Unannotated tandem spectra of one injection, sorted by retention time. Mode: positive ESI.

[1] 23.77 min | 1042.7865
- S (30-100%): 90.976,158.965,226.953,430.912,498.901
- M (10-30%): 362.929,634.872,566.892
- W (0-10%): 101.070,496.902,567.957,770.854,134.019,222.998,294.946,906.811,156.953,227.954,704.885,149.997,638.205,245.117,649.975,569.268,82.944,200.955,183.088,329.192,524.865,84.910,138.062,159.971,224.944,499.911,702.868,573.155

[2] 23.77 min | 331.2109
- S (30-100%): 331.211
- M (10-30%): 300.164
- W (0-10%): 85.998,184.113,154.065,156.081,301.111,133.048,98.984,171.102,194.113,316.200,299.153,302.172,275.151,286.146,245.110,264.960,206.126,284.132

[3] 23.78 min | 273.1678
- S (30-100%): 273.169
- W (0-10%): 181.084,158.098,172.079,131.963,113.098,184.074

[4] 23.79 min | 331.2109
- S (30-100%): 331.210
- M (10-30%): 109.100,158.099,299.153
- W (0-10%): 287.154,286.147,298.164,144.081,128.950,245.083,174.131,106.067,171.107,137.863

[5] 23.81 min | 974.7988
- S (30-100%): 90.977,226.951,430.914,158.965
- M (10-30%): 362.927,566.887
- W (0-10%): 156.951,295.939,279.119,55.054,498.904,632.867,175.032,127.075,159.968,244.055,932.966,939.573,430.148,224.939,301.217,843.882,190.915,190.123,265.964,496.892,150.979,162.999,294.939

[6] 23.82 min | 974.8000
- S (30-100%): 90.977,158.964,430.915,226.952,362.926
- M (10-30%): 498.902,156.954
- W (0-10%): 770.841,181.073,702.875,363.923,465.387,428.905,496.888,185.988,229.003,159.014,162.049,205.153,371.151,161.020,299.977,276.158,294.000,364.927,941.880,384.161,431.919,174.084,352.892,945.468,270.182,363.953,401.201,156.983,174.125

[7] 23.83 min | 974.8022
- S (30-100%): 90.977,158.965,226.952,430.913,362.927
- M (10-30%): 292.931,498.900
- W (0-10%): 634.874,156.951,134.997,217.044,237.070,702.865,162.050,299.153,91.979,566.886,383.145,478.377,601.195,123.026,294.936,179.004,261.142,312.045,425.813,316.186,431.918,637.155,770.860,433.079,301.065,432.916,576.396,362.123,505.290

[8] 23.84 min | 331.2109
- S (30-100%): 331.212
- M (10-30%): 158.097,177.130
- W (0-10%): 286.143,287.165,274.145,193.076,223.133,245.105,137.007,259.131,260.123,168.082,129.073,218.096,299.147,205.045,241.183,185.119,265.179,300.167

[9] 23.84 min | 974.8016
- S (30-100%): 90.977,158.964,226.952,362.927
- M (10-30%): 430.913,634.872,498.904
- W (0-10%): 227.954,81.021,294.942,174.127,85.996,166.083,499.907,162.055,160.965,323.158,145.999,288.191,301.026,59.048,171.105,315.226,156.955,702.855,175.131,259.017,548.433,132.078,589.377,144.081,943.703,157.000,159.097,566.891,716.700

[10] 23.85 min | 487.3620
- S (30-100%): 487.361
- M (10-30%): 194.116,81.018,216.922,226.952,165.112
- W (0-10%): 90.982,80.948,158.963,306.235,90.976,148.983,210.117,209.122,204.177,177.114,211.108,156.961,447.361,227.169,150.011,298.218,260.235,442.325,308.217,234.127,236.144,186.123,280.175,316.964,150.087,352.147,485.500,350.983,220.119,306.218

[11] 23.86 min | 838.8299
- S (30-100%): 226.952,90.977,158.964,362.927
- M (10-30%): 294.938,430.914
- W (0-10%): 292.928,498.899,228.955,363.925,194.117,284.960,59.050,634.882,457.237,295.948,364.927,836.452,87.045,168.057,836.705,107.970,299.151,682.445,160.978,184.985,255.157,361.174,764.862

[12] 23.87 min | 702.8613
- S (30-100%): 226.952,90.977
- W (0-10%): 362.926,158.964,294.940

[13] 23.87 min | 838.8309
- S (30-100%): 90.976,226.952,362.927
- M (10-30%): 158.964,430.918
- W (0-10%): 294.940,174.127,81.019,91.980,200.100,156.952,227.956,417.201,748.521,162.050

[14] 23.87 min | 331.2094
- S (30-100%): 331.211
- M (10-30%): 157.090
- W (0-10%): 184.117,299.161,125.096,316.205,182.095,193.088,275.158,273.145,313.140,301.173,170.101,132.989,183.104,285.141,300.138,198.127

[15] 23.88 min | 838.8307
- S (30-100%): 90.977,226.952,158.965,430.916,362.927
- M (10-30%): 294.938
- W (0-10%): 498.899,162.050,174.129,156.955,431.913,363.929,197.132,634.881,670.437,133.083,190.069,634.392,91.982,432.920,175.129,287.151,171.106,227.031,242.924,388.190

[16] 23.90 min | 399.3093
- S (30-100%): 399.309,81.018
- W (0-10%): 122.059,323.122,163.035,133.083,180.098,128.953,185.117,102.074,226.954,175.136,90.976,168.080,192.110,194.115,211.113,165.115,316.163,220.131,287.082,300.179,158.966,313.173,66.055

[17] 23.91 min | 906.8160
- S (30-100%): 90.977,226.952
- M (10-30%): 362.926,158.963,430.915
- W (0-10%): 294.941,498.898,566.889,227.953,134.097,176.068

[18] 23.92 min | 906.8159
- S (30-100%): 90.977,226.952,430.914,362.926,158.964
- W (0-10%): 227.953,294.937,162.050,566.887,154.078,176.105,498.898,265.961,183.097,431.917,158.098,245.088,232.104,172.114,217.081,383.192,156.953,106.950,173.112,210.125,174.069,232.092,904.842,91.980,228.958,174.052,174.131,364.928,437.280,399.257,614.940

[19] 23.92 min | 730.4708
- S (30-100%): 730.472
- M (10-30%): 90.976
- W (0-10%): 174.133,226.950,689.562,536.523,728.510,663.465,728.726,728.689,259.901,478.227,217.052,242.930,101.073,728.619,728.856,362.928,485.987,265.966,175.098,728.806,213.151,215.031,252.976,264.932,702.860,142.935,149.018,156.955,245.114,684.393,720.492,216.917,328.013,457.285

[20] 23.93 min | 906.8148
- S (30-100%): 90.977,226.952,430.915,362.926
- M (10-30%): 158.964,227.957,294.939
- W (0-10%): 498.901,196.109,117.093,369.140,156.953,634.868,702.862,702.923,156.910,155.085,528.009,194.116,195.114,566.887,85.102,197.079,428.914,219.099,177.048,368.225,498.945,431.926,359.181,224.942,490.978,597.378

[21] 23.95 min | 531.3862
- S (30-100%): 531.387
- M (10-30%): 226.951,90.977
- W (0-10%): 95.009,446.374,529.241,218.045,71.085,255.195,348.268,183.097,86.095,191.029,265.182,158.098,224.941,298.251,123.043,250.162,111.119,160.113,276.168,284.229,529.375,349.160,248.142,496.336,529.439,132.986,373.237,158.967,278.191,363.199,307.137,342.222,502.229

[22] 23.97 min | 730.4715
- S (30-100%): 730.472
- M (10-30%): 226.957
- W (0-10%): 174.132,90.977,184.984,728.700,350.212,81.072,213.102,100.083,158.964,213.014,81.017,323.149,265.961,596.309,91.067,664.571,185.166,276.239,391.113,135.008,142.939,191.179,129.988,216.926,283.113,467.383,663.467,250.157,525.228,704.874,714.723,87.044,242.925,280.978

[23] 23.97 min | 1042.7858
- S (30-100%): 90.977,158.964,430.914,226.952
- M (10-30%): 362.926,566.888
- W (0-10%): 634.875,838.836,498.899,156.954,353.926,428.915,702.852,415.180,509.250,839.835,294.940,240.084,313.200,193.954,210.114,877.583,224.944,401.107,567.891,580.942,499.978,870.647,162.941,505.296,552.199,107.970,257.021,500.055,1042.779,176.066

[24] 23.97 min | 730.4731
- S (30-100%): 730.471
- M (10-30%): 226.950
- W (0-10%): 430.919,728.706,158.965,124.088,270.977,59.048,118.096,329.206,456.803,728.484,128.954,510.516,663.466,254.141,488.965,663.950,396.366,699.558,371.260,592.901,728.789,174.127,230.923,728.847,728.514,352.898,187.987,331.177,453.145,690.453,242.151,296.990,527.011

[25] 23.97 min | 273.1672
- S (30-100%): 273.167
- M (10-30%): 159.070
- W (0-10%): 117.061,130.066,90.978,135.004

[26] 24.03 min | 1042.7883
- S (30-100%): 226.952
- M (10-30%): 838.832,430.914,770.850,906.810,634.874,702.872,362.930
- W (0-10%): 158.966,907.814,974.802,294.894,771.448,542.967,194.111,90.976,430.937,448.343,839.844,296.012,493.380,768.831,242.926,294.148,294.939,343.226,682.572,498.902,714.865,783.565,248.068,523.262,908.826,507.159,773.930,1010.828

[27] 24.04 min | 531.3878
- S (30-100%): 531.389
- M (10-30%): 90.977,226.954
- W (0-10%): 158.965,101.071,524.346,147.100,161.018,186.082,185.070,529.436,133.106,387.292,238.164,400.257,430.320,196.114,362.289,364.302,440.408,132.080,174.127,196.938,246.223,274.181,298.248,406.341,433.369,171.108,212.106,320.235,462.369,218.918,259.014,443.237,418.344

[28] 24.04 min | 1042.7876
- S (30-100%): 226.952,770.845
- M (10-30%): 158.965,362.927,702.858,430.914,906.824,294.940
- W (0-10%): 90.976,839.826,907.812,634.872,363.930,838.823,59.059,252.973,166.117,908.798,189.089,428.902,704.864,770.883,838.880,498.904,340.959,132.103,553.306,840.808,508.208

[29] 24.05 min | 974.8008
- S (30-100%): 90.977,158.964,430.917,226.953,362.927
- W (0-10%): 498.904,417.203,294.937,174.128,115.058,156.957,175.128,295.055,162.941,81.030,292.930,189.011,312.040,209.102,91.983,198.129,231.071,193.104,157.102,496.891,214.165,351.081,875.657,634.868,155.065,175.032,431.917,99.117,151.969,230.932,364.245

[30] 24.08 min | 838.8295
- S (30-100%): 226.952,90.977,430.915,362.927
- M (10-30%): 158.965
- W (0-10%): 498.907,294.939,228.958,514.972,292.930,363.930,360.920,156.955

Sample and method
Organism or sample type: Pseudomonas aeruginosa
Acquired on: timsTOF Pro
Material: bacterial cell pellet
Medium: LB medium
Extract: methanol
Time: grown to OD600 about 2
Strain: isolate MHH17546
Method: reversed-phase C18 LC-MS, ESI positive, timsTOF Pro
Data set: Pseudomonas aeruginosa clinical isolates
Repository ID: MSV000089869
